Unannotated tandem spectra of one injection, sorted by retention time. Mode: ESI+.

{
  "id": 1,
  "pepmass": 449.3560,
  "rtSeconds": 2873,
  "peaks": {"431.444": 100, "291.181": 43, "290.172": 39, "141.051": 35, "309.197": 34, "308.202": 31, "142.088": 27, "391.461": 24, "289.137": 18, "307.255": 13, "85.109": 8, "123.114": 8, "99.123": 7, "143.063": 7, "100.135": 6, "430.520": 6, "432.190": 6, "151.159": 5, "393.333": 5, "165.164": 5, "417.466": 4, "347.305": 4, "137.139": 4, "379.408": 4, "403.458": 4, "335.392": 3, "419.510": 3, "109.134": 3, "337.394": 3, "375.363": 3, "433.234": 3, "179.120": 3, "125.148": 3, "249.216": 3, "321.326": 3, "281.286": 3}
}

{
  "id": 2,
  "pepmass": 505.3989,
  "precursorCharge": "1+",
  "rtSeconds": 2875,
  "peaks": {"487.558": 100, "445.500": 19, "496.883": 10, "488.827": 7, "431.651": 6, "497.502": 6, "377.660": 6, "375.413": 5, "341.392": 5, "477.340": 5, "281.169": 4, "313.295": 4, "449.412": 4, "407.425": 4, "429.457": 4, "458.809": 4, "221.253": 3, "165.194": 3, "405.364": 3, "339.271": 3, "363.871": 3, "417.382": 3, "349.287": 3, "224.284": 2, "443.392": 2, "455.475": 2, "193.060": 2, "470.497": 2, "147.036": 2, "365.441": 2, "461.506": 2, "137.091": 2}
}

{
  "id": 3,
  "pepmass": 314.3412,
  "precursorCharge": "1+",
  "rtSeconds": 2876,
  "peaks": {"297.155": 100, "96.116": 10, "125.087": 9, "254.107": 8, "123.095": 7, "109.144": 5, "97.103": 5, "165.186": 4, "151.194": 3, "298.312": 3, "104.127": 2}
}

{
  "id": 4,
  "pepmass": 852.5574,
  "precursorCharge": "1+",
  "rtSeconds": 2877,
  "peaks": {"765.518": 100, "834.804": 74, "184.078": 16, "766.498": 13, "835.921": 12, "818.737": 12, "794.694": 10, "684.937": 7, "509.381": 7, "778.518": 6, "437.394": 5, "776.822": 5, "793.580": 5, "820.789": 5, "667.657": 5, "287.103": 5, "816.879": 5, "406.459": 5, "744.818": 4, "758.808": 4, "277.127": 4, "602.567": 4, "416.270": 3, "693.580": 3, "675.948": 3, "476.390": 3, "606.645": 3, "436.208": 3, "809.635": 3, "634.331": 3, "729.830": 3, "822.143": 3, "561.518": 3, "394.264": 3, "284.234": 3, "510.272": 3}
}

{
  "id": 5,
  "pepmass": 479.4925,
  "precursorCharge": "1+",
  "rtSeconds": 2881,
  "peaks": {"140.073": 100, "461.489": 72, "433.462": 35, "405.456": 23, "462.409": 14, "423.351": 12, "443.512": 7, "449.508": 6, "447.432": 4, "422.484": 4, "421.282": 4, "432.811": 3, "417.431": 3, "401.243": 3, "197.082": 3, "270.321": 2, "323.270": 2, "151.118": 2, "434.472": 2, "435.448": 2, "293.253": 2, "363.362": 2}
}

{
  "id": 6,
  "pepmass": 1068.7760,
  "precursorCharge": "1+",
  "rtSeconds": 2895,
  "peaks": {"283.263": 100, "227.200": 93, "255.231": 57, "99.044": 3, "111.044": 2, "95.085": 2}
}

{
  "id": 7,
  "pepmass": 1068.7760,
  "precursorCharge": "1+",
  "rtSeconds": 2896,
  "peaks": {"283.242": 100, "255.234": 38, "227.172": 34, "1051.969": 15, "543.441": 4, "1050.975": 3, "284.070": 3, "415.386": 3, "359.401": 2, "327.316": 2, "587.506": 2, "531.507": 2}
}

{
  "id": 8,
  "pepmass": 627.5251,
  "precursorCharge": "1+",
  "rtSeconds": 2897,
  "peaks": {"340.326": 100, "314.358": 64, "341.319": 61, "339.298": 45, "609.669": 8, "270.201": 7, "269.215": 5, "271.233": 4, "569.488": 3, "571.531": 3, "204.149": 3, "315.250": 2, "203.168": 2}
}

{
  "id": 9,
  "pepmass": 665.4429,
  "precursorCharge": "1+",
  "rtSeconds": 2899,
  "peaks": {"541.476": 100, "551.327": 99, "184.073": 71, "607.388": 63, "495.264": 56, "540.475": 50, "419.399": 27, "146.981": 25, "497.274": 23, "553.340": 22, "496.268": 20, "227.200": 20, "185.076": 16, "186.077": 14, "133.086": 11, "533.467": 10, "609.413": 10, "106.903": 9, "283.264": 9, "433.413": 9, "648.551": 8, "417.419": 6, "255.230": 6, "331.669": 6, "181.083": 6, "198.014": 5, "434.516": 5, "639.982": 5, "118.962": 5, "158.863": 4}
}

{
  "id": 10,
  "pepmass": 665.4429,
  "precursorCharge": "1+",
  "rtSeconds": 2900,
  "peaks": {"609.513": 100, "540.575": 83, "541.671": 72, "607.485": 68, "647.668": 48, "608.458": 29, "630.801": 14, "648.582": 13, "605.591": 13, "646.766": 12, "553.573": 11, "533.586": 9, "589.668": 8, "184.067": 6, "633.667": 6, "619.667": 6, "227.151": 6, "563.541": 5, "542.652": 5, "477.469": 5, "571.421": 4, "547.584": 4, "629.777": 4, "610.496": 3, "341.220": 3, "552.406": 3, "535.464": 3, "628.828": 3, "421.430": 3, "379.298": 3, "550.596": 3, "591.535": 3, "185.088": 3, "354.233": 3, "524.614": 3, "511.586": 3}
}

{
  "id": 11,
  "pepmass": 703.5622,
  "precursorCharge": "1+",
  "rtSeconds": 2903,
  "peaks": {"184.054": 100, "185.013": 27, "685.715": 15, "186.078": 9, "684.689": 7, "643.598": 2}
}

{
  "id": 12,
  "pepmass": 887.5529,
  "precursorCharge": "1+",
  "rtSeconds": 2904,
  "peaks": {"627.523": 100, "626.523": 30, "625.518": 21, "339.288": 20, "227.199": 19, "255.230": 18, "340.292": 18, "369.279": 17, "283.262": 17, "184.072": 17, "311.292": 15, "288.240": 13, "270.230": 13, "343.262": 12, "371.285": 11, "287.236": 11, "370.281": 11, "341.296": 10, "95.085": 10, "269.227": 9, "306.245": 9, "571.509": 8, "671.775": 7, "728.208": 7, "728.330": 7, "338.324": 7, "523.590": 7, "368.018": 7, "107.031": 6, "643.873": 6, "484.386": 6, "202.153": 6, "371.359": 6, "378.722": 6, "508.913": 6, "93.113": 6}
}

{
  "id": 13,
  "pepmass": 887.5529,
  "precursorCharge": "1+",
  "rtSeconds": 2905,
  "peaks": {"627.596": 100, "626.602": 31, "625.588": 19, "869.682": 11, "855.774": 9, "340.363": 3, "829.501": 2, "341.396": 2}
}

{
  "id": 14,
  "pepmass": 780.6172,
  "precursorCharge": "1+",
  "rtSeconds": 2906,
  "peaks": {"255.231": 100, "227.200": 98, "184.073": 49, "185.076": 9, "186.077": 4}
}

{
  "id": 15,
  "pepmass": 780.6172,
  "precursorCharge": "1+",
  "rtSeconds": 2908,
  "peaks": {"255.236": 100, "227.203": 72, "184.078": 16, "227.835": 7, "763.756": 6, "762.707": 3, "185.074": 3, "255.985": 3, "593.487": 2, "359.341": 2, "387.389": 2}
}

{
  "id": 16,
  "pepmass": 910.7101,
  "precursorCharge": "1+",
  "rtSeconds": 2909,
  "peaks": {"283.018": 100, "285.023": 52, "284.022": 43, "650.507": 13, "628.528": 10, "286.024": 8, "184.072": 8, "648.502": 7, "340.291": 6, "265.007": 5, "255.230": 5, "626.517": 4, "649.506": 4, "339.288": 4, "227.199": 4, "95.086": 4, "283.265": 3, "627.518": 3, "341.295": 3, "121.100": 2, "311.293": 2, "203.052": 2, "668.521": 2, "109.102": 2}
}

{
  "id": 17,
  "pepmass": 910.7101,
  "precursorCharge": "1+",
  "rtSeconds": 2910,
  "peaks": {"650.630": 100, "648.672": 50, "649.636": 38, "283.073": 19, "284.078": 11, "647.755": 10, "892.671": 10, "628.660": 9, "651.623": 9, "285.082": 7, "893.733": 7, "668.659": 7, "626.655": 5, "725.558": 4, "779.777": 4, "878.774": 3, "627.602": 3, "852.881": 3, "875.720": 3, "879.852": 2, "902.209": 2, "826.762": 2}
}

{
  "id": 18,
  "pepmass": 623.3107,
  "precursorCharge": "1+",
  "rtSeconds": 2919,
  "peaks": {"606.212": 100, "567.409": 42, "267.243": 40, "322.015": 25, "604.668": 5, "511.486": 3, "249.285": 3, "604.023": 2}
}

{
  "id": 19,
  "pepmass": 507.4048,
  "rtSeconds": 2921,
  "peaks": {"489.489": 100, "461.554": 9, "448.439": 7, "447.504": 6, "451.340": 6, "490.488": 5, "477.425": 4, "475.459": 3, "253.069": 3, "460.556": 2, "433.494": 2, "499.317": 2}
}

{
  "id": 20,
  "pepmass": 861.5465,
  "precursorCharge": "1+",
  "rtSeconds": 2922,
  "peaks": {"843.724": 100, "601.622": 44, "844.716": 32, "676.785": 20, "829.597": 18, "519.674": 15, "299.099": 12, "803.699": 12, "801.819": 11, "816.016": 9, "575.645": 8, "475.470": 7, "579.447": 6, "825.942": 6, "505.370": 5, "850.073": 5, "817.727": 5, "518.671": 5, "581.432": 5, "771.416": 5, "693.316": 5, "605.342": 5, "700.596": 4, "184.161": 4, "785.685": 4, "537.586": 4, "536.631": 4, "747.538": 4, "361.314": 4, "495.671": 4, "729.964": 3, "716.802": 3, "662.684": 3, "668.262": 3, "726.596": 3, "826.951": 3}
}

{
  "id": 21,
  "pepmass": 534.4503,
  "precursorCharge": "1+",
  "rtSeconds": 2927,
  "peaks": {"516.565": 100, "479.407": 18, "517.545": 17, "476.555": 12, "498.552": 11, "502.582": 8, "515.673": 6, "477.531": 5, "266.302": 4, "490.568": 4, "308.359": 4, "525.529": 4, "475.551": 4, "280.299": 4, "423.278": 4, "526.408": 3, "461.480": 3, "385.272": 3, "506.559": 3, "402.481": 3, "296.343": 3, "489.559": 3, "404.278": 2, "460.737": 2, "499.427": 2, "267.223": 2, "323.376": 2, "325.297": 2, "235.278": 2}
}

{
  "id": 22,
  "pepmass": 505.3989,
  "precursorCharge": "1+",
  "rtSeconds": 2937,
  "peaks": {"488.566": 100, "431.486": 74, "445.495": 67, "449.467": 66, "459.323": 58, "289.265": 44, "361.347": 39, "249.099": 34, "223.152": 30, "345.324": 29, "389.433": 29, "417.268": 28, "221.266": 28, "327.283": 28, "167.214": 27, "473.513": 26, "224.196": 23, "496.974": 22, "486.503": 21, "225.252": 20, "159.043": 19, "283.156": 17, "149.063": 16, "405.402": 16, "199.122": 14, "448.464": 14, "429.524": 13, "143.094": 13, "281.289": 13, "255.271": 13, "457.403": 12, "304.101": 12, "213.251": 12, "359.204": 12, "415.470": 11, "251.277": 11}
}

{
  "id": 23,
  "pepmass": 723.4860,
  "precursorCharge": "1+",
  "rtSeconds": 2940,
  "peaks": {"540.474": 100, "664.466": 42, "146.981": 14, "184.073": 8, "500.481": 2, "518.491": 2}
}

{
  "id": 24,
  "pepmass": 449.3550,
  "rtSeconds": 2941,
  "peaks": {"291.192": 100, "290.211": 88, "431.490": 79, "141.110": 65, "142.171": 43, "289.152": 40, "309.228": 22, "391.451": 17, "99.062": 16, "308.304": 14, "85.122": 13, "413.486": 10, "143.129": 9, "307.184": 8, "100.098": 6, "123.165": 6, "151.160": 5, "149.130": 4, "389.424": 4, "421.496": 3, "417.469": 3, "179.168": 3, "349.404": 3, "323.397": 3, "207.253": 2, "351.266": 2, "165.189": 2, "113.136": 2}
}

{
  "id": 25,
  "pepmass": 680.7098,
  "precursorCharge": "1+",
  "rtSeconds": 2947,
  "peaks": {"184.073": 100, "185.076": 29, "186.077": 13}
}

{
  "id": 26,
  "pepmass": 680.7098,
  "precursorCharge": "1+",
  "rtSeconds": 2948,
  "peaks": {"184.093": 100, "185.078": 35, "186.045": 17, "662.624": 9, "663.597": 9, "424.451": 7, "423.449": 6, "556.562": 6, "624.592": 4, "648.704": 3, "632.698": 2, "645.622": 2, "669.303": 2, "622.736": 2}
}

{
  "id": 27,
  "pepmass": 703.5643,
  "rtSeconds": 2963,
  "peaks": {"184.035": 100, "185.037": 14, "685.700": 12, "186.053": 7, "645.455": 2}
}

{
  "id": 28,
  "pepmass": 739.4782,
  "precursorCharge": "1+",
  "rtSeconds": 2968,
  "peaks": {"184.047": 100, "680.568": 91, "185.037": 15, "721.543": 12, "679.596": 11, "255.228": 11, "556.588": 11, "227.222": 9, "256.229": 8, "228.225": 7, "598.677": 5, "257.296": 5, "722.670": 4, "683.526": 4, "681.767": 3, "663.606": 3, "609.073": 2, "503.358": 2, "229.189": 2, "707.897": 2, "694.513": 2}
}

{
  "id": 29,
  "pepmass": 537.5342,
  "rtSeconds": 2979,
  "peaks": {"300.061": 100, "299.061": 96, "416.036": 85, "149.044": 66, "282.051": 58, "281.050": 56, "415.035": 29, "504.107": 23, "167.055": 21, "478.863": 19, "360.028": 19, "150.043": 13, "345.975": 13, "359.027": 11, "223.063": 11, "342.017": 10, "221.084": 10, "224.064": 8, "344.975": 7, "419.850": 7, "341.018": 6, "481.212": 6, "222.084": 6, "99.091": 5, "240.094": 5, "490.496": 4, "168.054": 4, "147.066": 3, "239.094": 3, "322.913": 3, "425.153": 3, "225.043": 3, "140.144": 3, "298.083": 2, "297.078": 2, "435.844": 2}
}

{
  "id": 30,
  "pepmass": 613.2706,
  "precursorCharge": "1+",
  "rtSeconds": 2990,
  "peaks": {"596.204": 100, "239.195": 31, "327.307": 21, "339.995": 20, "357.077": 3, "594.460": 3, "358.092": 2}
}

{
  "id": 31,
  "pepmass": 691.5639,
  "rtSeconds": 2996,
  "peaks": {"184.073": 100, "185.076": 27, "186.077": 12}
}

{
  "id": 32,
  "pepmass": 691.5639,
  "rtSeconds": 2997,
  "peaks": {"184.028": 100, "185.011": 34, "673.670": 20, "186.012": 12, "672.688": 4}
}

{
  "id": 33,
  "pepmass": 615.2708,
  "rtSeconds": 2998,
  "peaks": {"598.212": 100, "327.306": 33, "328.299": 31, "239.196": 17, "596.863": 9, "342.010": 7, "329.291": 7, "241.299": 5, "240.272": 5, "340.041": 4, "269.266": 4, "341.062": 4, "595.852": 2, "270.279": 2, "415.393": 2}
}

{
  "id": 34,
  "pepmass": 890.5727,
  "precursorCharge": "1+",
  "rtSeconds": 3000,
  "peaks": {"624.597": 100, "858.703": 47, "623.638": 24, "872.742": 22, "873.717": 7, "818.828": 5, "630.597": 4, "628.690": 4, "597.583": 4, "813.657": 3, "607.630": 3, "844.803": 3, "832.358": 2, "803.830": 2, "599.693": 2, "831.642": 2, "827.249": 2, "855.768": 2}
}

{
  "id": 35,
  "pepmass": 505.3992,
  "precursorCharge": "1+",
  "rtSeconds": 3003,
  "peaks": {"487.541": 100, "459.538": 8, "449.543": 7, "488.518": 7, "473.554": 7, "445.489": 6, "469.537": 6, "393.416": 5, "496.920": 5, "407.359": 4, "495.957": 4, "475.561": 4, "403.481": 4, "249.208": 4, "225.264": 3, "235.291": 3, "251.254": 3, "371.390": 3, "477.682": 3, "421.288": 3, "283.203": 2, "431.504": 2, "282.304": 2, "310.144": 2, "463.786": 2, "489.443": 2}
}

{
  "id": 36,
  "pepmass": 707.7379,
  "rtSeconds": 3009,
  "peaks": {"184.073": 100, "185.076": 34, "186.077": 28, "187.081": 4}
}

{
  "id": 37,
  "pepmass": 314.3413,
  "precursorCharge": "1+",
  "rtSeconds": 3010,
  "peaks": {"296.343": 100, "297.236": 4}
}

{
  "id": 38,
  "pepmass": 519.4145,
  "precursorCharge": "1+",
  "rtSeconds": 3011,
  "peaks": {"501.536": 100, "502.576": 15, "463.479": 13, "461.390": 10, "483.554": 8, "459.379": 8, "487.524": 5, "477.426": 4, "435.498": 4, "503.329": 4, "123.109": 3, "421.434": 3, "462.877": 3, "407.444": 3, "251.090": 3, "473.492": 3, "458.679": 3, "406.420": 3, "363.326": 3, "377.433": 3, "151.165": 2, "445.479": 2}
}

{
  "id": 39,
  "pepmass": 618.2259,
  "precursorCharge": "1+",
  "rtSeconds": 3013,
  "peaks": {"600.662": 100, "599.658": 61, "601.609": 29, "559.680": 18, "581.784": 13, "558.667": 12, "506.530": 11, "571.661": 8, "560.725": 8, "585.677": 8, "583.579": 7, "520.725": 7, "529.631": 7, "557.702": 7, "590.694": 7, "582.567": 7, "490.712": 6, "574.689": 6, "333.401": 5, "517.518": 5, "544.649": 5, "409.231": 5, "573.656": 5, "564.813": 5, "446.678": 5, "476.340": 4, "534.612": 4, "545.593": 4, "575.686": 4, "572.814": 4, "137.062": 4, "456.376": 4, "586.729": 4, "487.575": 4, "362.747": 4, "177.142": 4}
}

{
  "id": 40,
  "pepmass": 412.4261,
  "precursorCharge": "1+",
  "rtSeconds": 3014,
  "peaks": {"394.447": 100, "395.389": 52, "301.280": 24, "167.209": 8, "356.421": 8, "268.308": 4, "367.452": 4, "285.327": 4, "351.436": 3, "233.294": 3, "343.420": 3, "282.338": 3, "334.407": 3, "354.432": 3, "326.397": 3, "149.188": 2, "113.138": 2, "166.202": 2, "189.211": 2, "295.290": 2, "328.396": 2}
}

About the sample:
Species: Homo sapiens
MS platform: LTQ Orbitrap Velos
Material: primary lung fibroblasts
Treatment: icMERS-CoV infection
Method: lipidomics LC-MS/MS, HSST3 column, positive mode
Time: 36 h
Project: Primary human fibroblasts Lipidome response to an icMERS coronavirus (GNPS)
